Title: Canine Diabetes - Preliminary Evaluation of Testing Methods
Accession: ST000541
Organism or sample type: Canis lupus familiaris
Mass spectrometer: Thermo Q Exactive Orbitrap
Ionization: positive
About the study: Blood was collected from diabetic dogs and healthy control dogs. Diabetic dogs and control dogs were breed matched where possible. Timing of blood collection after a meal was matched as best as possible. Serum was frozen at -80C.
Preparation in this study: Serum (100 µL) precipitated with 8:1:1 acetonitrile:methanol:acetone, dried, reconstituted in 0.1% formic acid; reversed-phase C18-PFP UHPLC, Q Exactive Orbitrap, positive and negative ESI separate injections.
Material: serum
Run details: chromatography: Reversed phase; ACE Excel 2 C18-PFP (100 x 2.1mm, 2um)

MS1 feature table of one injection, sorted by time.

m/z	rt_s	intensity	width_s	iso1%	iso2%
189.1230	358	2.4e5	3	-	-
90.0551	360	3.9e5	35	-	-
92.5222	360	4.2e5	29	-	-
188.1278	361	1.7e5	2	-	-
168.0450	363	7.5e5	3	8	6
191.1208	363	6.9e5	4	-	-
101.5275	365	2.3e5	30	-	-
332.2484	365	4.5e5	3	12	-
89.5067	365	3.0e5	10	-	-
138.0427	365	9.0e5	2	3	-
408.1478	365	3.4e5	3	20	-
133.0494	365	3.4e5	3	-	-
154.0207	365	2.9e5	3	14	-
307.0430	365	2.4e5	4	-	-
422.1009	365	2.3e5	2	32	-
288.0607	365	2.1e5	2	22	-
174.5341	366	1.1e6	3	14	-
163.0261	366	7.4e5	3	11	-
353.0394	366	3.6e5	3	-	-
328.1242	366	3.5e5	2	14	-
314.1449	366	3.4e5	3	12	-
308.5740	366	2.9e5	2	34	-
257.0453	366	2.2e5	3	7	-
195.0473	366	2.5e5	3	-	-
248.1486	366	4.9e5	2	12	-
157.0832	366	2.8e5	3	-	-
524.1781	366	1.8e5	2	32	-
256.0970	367	4.3e5	2	10	4
230.1382	370	3.7e5	3	14	-
153.0656	370	2.0e5	4	8	-
171.1123	371	6.9e5	4	8	-
144.1017	371	2.8e5	4	8	-
82.5371	371	6.9e5	30	-	-
162.9977	371	4.3e5	111	-	-
125.0595	371	1.9e5	3	-	-
156.0418	371	1.7e5	5	-	-
241.1540	372	6.3e5	5	17	-
89.5067	372	3.8e5	7	-	-
279.1001	372	2.5e5	3	15	-
183.0620	372	2.2e5	2	-	-
84.0637	373	2.8e5	2	-	-
156.1376	373	2.9e5	3	-	-
100.5099	373	2.0e5	21	-	-
97.5144	373	2.7e5	17	-	-
99.0138	373	2.5e5	17	-	-
77.0382	374	7.1e5	1	5	-
171.1023	374	1.1e6	3	-	-
79.0538	374	3.3e5	2	-	-
151.0345	374	2.9e5	261	-	-
589.1706	374	2.5e5	1	-	-
107.0488	374	9.7e5	3	-	-
91.0536	374	6.0e5	3	8	-
322.0544	374	4.4e5	2	-	-
167.0353	374	1.7e5	3	-	-
74.0233	374	1.7e5	2	-	-
89.5067	374	5.1e5	2	-	-
165.8598	374	4.9e5	2	-	-
132.0034	374	3.4e5	108	-	-
155.0797	374	2.1e5	3	-	-
167.1431	374	2.0e5	2	-	-
148.0755	374	2.0e5	3	-	-
266.0100	374	1.9e5	3	-	-
534.1886	374	1.8e5	2	-	-
250.0380	374	1.0e6	4	12	-
166.3098	374	6.1e5	2	-	-
165.8661	374	3.7e5	2	-	-
121.0774	374	2.9e5	3	-	-
190.0852	374	2.4e5	3	-	-
104.0616	375	3.4e5	3	-	-
70.0125	375	1.3e6	133	-	-
210.0505	375	4.1e5	3	-	-
84.0637	375	4.0e5	3	-	-
369.1106	375	2.2e5	2	-	-
118.0649	375	1.9e5	3	-	-
102.1276	377	6.5e5	11	-	-
100.0327	377	5.6e5	55	-	-
118.1226	377	5.1e5	5	9	-
91.5237	377	1.8e5	18	-	-
132.0204	378	4.8e5	3	-	-
125.0233	378	3.3e5	3	-	-
120.5125	378	3.6e5	2	-	-
90.9765	380	6.8e5	1	-	-
203.0522	380	3.0e5	1	-	-
172.9560	380	2.5e5	79	-	-
147.0760	380	2.4e5	1	-	-
169.0968	381	3.5e5	3	8	-
176.9716	381	1.8e5	83	-	-
257.0990	381	3.4e5	2	-	-
511.1778	381	1.9e5	1	28	-
186.0505	381	1.7e5	2	-	-
158.9610	381	1.1e6	109	-	-
533.1595	381	5.6e5	2	25	5
395.1529	381	3.7e5	2	16	-
141.0532	381	3.1e5	2	-	-
302.0975	381	2.3e5	2	13	-
328.1381	381	3.3e5	3	19	-
186.9559	381	2.7e5	113	-	-
161.0918	382	1.8e5	3	-	-
195.0647	383	2.0e5	2	-	-
216.1225	385	3.7e5	2	12	-
